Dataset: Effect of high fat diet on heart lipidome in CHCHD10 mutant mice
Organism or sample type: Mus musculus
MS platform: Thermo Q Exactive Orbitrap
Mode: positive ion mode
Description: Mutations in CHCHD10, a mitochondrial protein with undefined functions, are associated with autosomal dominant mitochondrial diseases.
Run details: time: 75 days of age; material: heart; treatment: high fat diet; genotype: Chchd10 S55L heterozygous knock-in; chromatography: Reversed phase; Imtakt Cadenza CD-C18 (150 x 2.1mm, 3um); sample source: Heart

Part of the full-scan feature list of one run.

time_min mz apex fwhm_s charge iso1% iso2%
6.47 876.7986 3.2e5 6 1 46 -
6.47 874.7849 2.9e5 5 1 51 -
6.47 760.5824 2.5e5 9 - - -
6.49 538.3495 2.3e6 8 1 30 -
6.49 531.3153 1.7e6 8 1 27 -
6.49 940.6365 8.4e5 6 1 46 -
6.49 666.4328 7.0e5 8 1 32 -
6.49 478.3884 4.3e5 11 1 32 -
6.49 513.3349 2.5e5 7 - - -
6.51 525.3081 3.0e6 7 - - -
6.51 540.3656 2.1e6 7 1 28 8
6.51 995.6779 2.0e6 6 1 46 13
6.51 469.3413 1.5e6 8 1 27 -
6.51 346.3327 1.2e6 8 1 24 -
6.51 1030.6808 8.5e5 7 1 55 -
6.51 508.3271 7.4e5 8 - - -
6.51 1017.6576 7.0e5 7 1 59 -
6.51 1008.6982 6.8e5 7 1 50 -
6.51 972.6899 5.7e5 6 - - -
6.51 1037.7250 4.7e5 7 1 54 -
6.51 562.3477 4.7e5 7 1 32 -
6.51 1015.7421 3.7e5 6 1 62 -
6.51 1011.6476 3.2e5 5 1 47 -
6.51 547.2901 3.1e5 9 - - -
6.51 593.2867 2.8e5 9 - - -
6.51 642.4779 2.7e5 8 - - -
6.51 546.3559 2.7e5 14 - - -
6.51 933.5912 2.6e5 8 1 54 -
6.51 1039.6416 2.6e5 6 - - -
6.53 486.3456 4.6e6 9 - - -
6.53 973.6960 4.5e6 6 1 50 14
6.53 966.6515 4.3e6 6 1 59 19
6.53 570.3528 3.0e6 8 1 32 -
6.53 988.6328 2.1e6 6 1 49 16
6.53 336.3255 1.5e6 14 1 28 -
6.53 462.2970 9.9e5 8 1 29 -
6.53 1010.6141 8.4e5 7 - - -
6.53 586.3269 7.1e5 10 1 37 -
6.53 468.3889 6.5e5 12 1 24 -
6.53 376.3180 5.1e5 11 1 36 -
6.53 526.4306 4.8e5 98 - - -
6.53 392.2917 3.4e5 8 - - -
6.53 965.6458 2.9e5 7 - - -
6.53 319.2991 2.7e5 12 - - -
6.53 399.3942 2.6e5 8 - - -
6.53 1004.6022 2.6e5 6 1 72 -
6.53 1056.6977 2.5e5 5 - - -
6.53 440.3724 2.4e5 11 - - -
6.53 1001.6538 2.4e5 6 1 63 -
6.53 1023.6362 2.4e5 7 1 91 -
6.54 518.2647 1.7e6 8 1 27 10
6.54 959.6070 1.3e6 7 1 54 17
6.54 524.2718 9.4e5 9 1 27 -
6.54 339.2888 7.6e5 10 1 22 -
6.54 981.5876 5.8e5 7 1 49 -
6.54 506.3242 3.8e5 9 - - -
6.54 532.3362 3.0e5 9 - - -
6.54 476.3213 2.4e5 61 1 22 -
6.56 438.3784 3.6e5 67 - - -
6.58 502.3259 3.5e6 8 1 26 7
6.58 518.3003 1.4e6 7 1 24 -
6.58 1109.6606 1.3e6 7 1 51 20
6.58 1102.6140 1.2e6 7 1 54 16
6.58 1087.6783 1.0e6 6 1 60 19
6.58 1124.5954 4.4e5 6 - - -
6.58 1131.6419 3.9e5 6 1 63 -
6.58 543.4145 2.8e5 7 - - -
6.58 810.5978 2.7e5 5 - - -
6.58 635.4518 2.4e5 15 1 20 -
6.60 1080.6345 1.0e6 7 1 60 21
6.60 312.3620 4.1e5 9 1 26 -
6.60 598.4515 3.2e5 7 1 29 -
6.60 555.3434 3.0e5 8 1 36 -
6.60 636.4226 2.4e5 11 1 48 -
6.62 341.3044 3.0e6 9 1 25 -
6.62 742.5000 1.5e6 7 1 41 -
6.62 639.2882 1.0e6 7 1 31 10
6.62 565.3130 8.5e5 8 1 24 8
6.62 536.3705 7.3e5 8 1 30 -
6.62 646.3911 3.8e5 8 1 41 -
6.62 741.4779 3.7e5 7 - - -
6.62 618.3605 3.4e5 8 1 34 -
6.62 661.2699 3.3e5 8 1 31 -
6.62 600.3494 2.9e5 8 - - -
6.62 403.2839 2.4e5 14 - - -
6.64 714.4677 4.5e6 7 1 43 12
6.64 645.2979 1.6e6 9 1 29 8
6.64 735.3971 8.8e5 8 1 45 20
6.66 719.4228 7.2e5 9 1 49 -
6.66 424.3625 4.6e5 9 1 25 -
6.66 570.4566 3.9e5 53 1 44 -
6.66 768.3742 3.7e5 7 1 41 -
6.66 458.3835 2.4e5 8 - - -
6.68 697.3604 5.5e6 7 1 39 11
6.68 724.4090 4.4e6 8 1 43 12
6.68 526.3135 3.9e6 9 1 26 4
6.68 681.3421 2.7e6 9 - - -
6.68 696.3800 1.8e6 8 - - -
6.68 695.3577 9.6e5 9 - - -
6.68 792.4100 5.2e5 9 1 53 -
6.68 680.3473 4.7e5 9 - - -
6.68 824.3886 3.1e5 7 1 38 -
6.70 352.3205 2.2e6 8 1 23 -
6.70 700.3128 1.9e6 8 1 37 9
6.70 710.3933 1.6e6 8 1 39 8
6.70 548.2952 8.3e5 8 1 26 -
6.70 335.2939 4.0e5 9 1 26 -
6.70 581.2429 3.6e5 7 1 56 -
6.70 678.3312 3.0e5 7 - - -
6.70 878.5803 2.6e5 8 1 66 -
6.72 374.3024 4.8e5 9 1 34 -
6.72 658.5086 3.7e5 41 - - -
6.72 570.2779 2.8e5 11 - - -
6.74 506.3603 3.4e6 8 1 29 6
6.74 358.3674 2.9e6 8 1 24 3
6.74 425.2658 4.4e5 10 1 31 -
6.74 392.2819 3.1e5 6 1 24 -
6.76 504.3414 6.2e5 8 1 28 -
6.76 509.3027 5.4e5 8 1 34 -
6.76 441.2396 4.3e5 14 1 26 -
6.76 787.6027 3.5e5 5 - - -
6.76 487.3202 2.8e5 8 1 42 -
6.78 452.3731 4.7e6 10 1 30 5
6.78 532.3370 1.3e6 10 1 28 6
6.78 623.3484 7.0e5 11 1 36 7
6.78 506.3242 6.8e5 8 1 27 -
6.78 380.3366 3.2e5 8 1 20 -
6.78 548.3124 2.4e5 10 1 24 -
6.80 324.2894 1.1e6 8 1 25 -
6.80 363.3101 2.6e5 10 1 22 -
6.82 581.3592 4.5e5 8 1 37 -
6.84 574.3865 2.5e5 11 1 42 -
6.88 536.3710 8.2e5 10 1 31 6
6.90 508.3763 5.4e6 8 1 29 4
6.90 460.2796 3.7e6 8 1 24 4
6.90 482.2618 1.4e6 10 1 26 4
6.90 650.4390 8.5e5 11 1 38 10
6.90 875.5882 5.4e5 6 1 44 11
6.90 476.2541 4.3e5 8 1 20 -
6.90 530.3585 4.2e5 7 1 30 -
6.90 331.2629 4.0e5 7 1 26 -
6.90 897.5705 3.4e5 7 1 47 -
6.90 498.2357 2.7e5 8 1 21 -
6.90 430.3899 2.6e5 6 1 28 -
6.92 513.3188 5.6e5 7 1 30 -
6.92 495.3083 5.0e5 8 1 29 -
6.92 535.3003 4.5e5 10 1 31 -
6.96 370.3679 4.4e5 8 1 25 -
7.00 535.3178 5.9e5 10 1 27 -
7.00 478.3891 3.0e5 12 1 32 -
7.00 383.2724 2.4e5 7 - - -
7.02 513.3359 3.5e5 10 1 34 -
7.04 468.3082 1.3e6 8 1 26 5
7.04 490.2901 3.1e5 8 1 25 -
7.06 486.2953 2.3e6 8 1 24 4
7.06 508.2774 8.7e5 8 1 27 -
7.06 440.3143 2.7e5 8 1 27 -
7.06 502.2691 2.4e5 8 1 28 -
7.08 786.6000 5.0e5 5 1 48 -
7.08 722.5150 2.5e5 24 2 76 -
7.16 284.3309 5.9e6 10 1 21 3
7.16 546.3529 2.8e6 9 1 30 4
7.16 562.3263 5.9e5 7 1 26 -
7.16 638.4025 2.5e5 9 1 34 -
7.16 631.3304 2.5e5 9 1 33 -
7.20 511.3180 8.3e5 10 1 29 -
7.20 489.3357 4.9e5 9 1 29 -
7.22 359.2725 3.7e5 10 1 23 -
7.24 270.3154 6.2e5 10 1 20 -
7.24 563.2655 3.7e5 10 1 45 7
7.27 550.3870 1.3e6 10 1 32 6
7.31 480.4049 3.3e6 11 1 30 -
7.31 472.3997 2.2e6 11 1 30 5
7.31 377.2663 3.9e5 7 1 20 -
7.31 587.3490 3.1e5 9 1 35 -
7.33 326.3781 3.9e5 9 1 22 -
7.37 498.4149 1.2e6 7 1 30 -
7.39 872.6293 4.4e5 7 - - -
7.39 345.2784 2.9e5 4 - - -
7.39 781.0587 2.7e5 7 - - -
7.39 628.4970 2.4e5 4 - - -
7.41 622.4077 8.5e5 14 - - -
7.41 666.3107 7.8e5 4 - - -
7.43 564.3241 2.3e6 14 1 40 -
7.43 554.1760 1.2e6 7 1 29 19
7.43 561.8166 8.7e5 10 - - -
7.43 1112.2031 8.3e5 8 2 142 -
7.43 850.5212 6.5e5 8 2 89 -
7.43 615.3434 6.0e5 5 - - -
7.45 506.3587 4.2e6 9 - - -
7.45 809.0357 1.7e6 10 - - -
7.45 1100.6441 9.8e5 8 - - -
7.45 1167.6869 7.5e5 6 - - -
7.45 626.2962 7.1e5 13 - - -
7.47 1067.2083 1.9e6 6 - - -
7.47 1058.7187 1.9e6 7 2 111 -
7.47 1074.1920 1.5e6 6 2 170 -
7.47 813.0107 1.0e6 7 2 82 -
7.47 1027.6692 9.8e5 8 1 42 -
7.47 549.3599 8.7e5 13 - - -
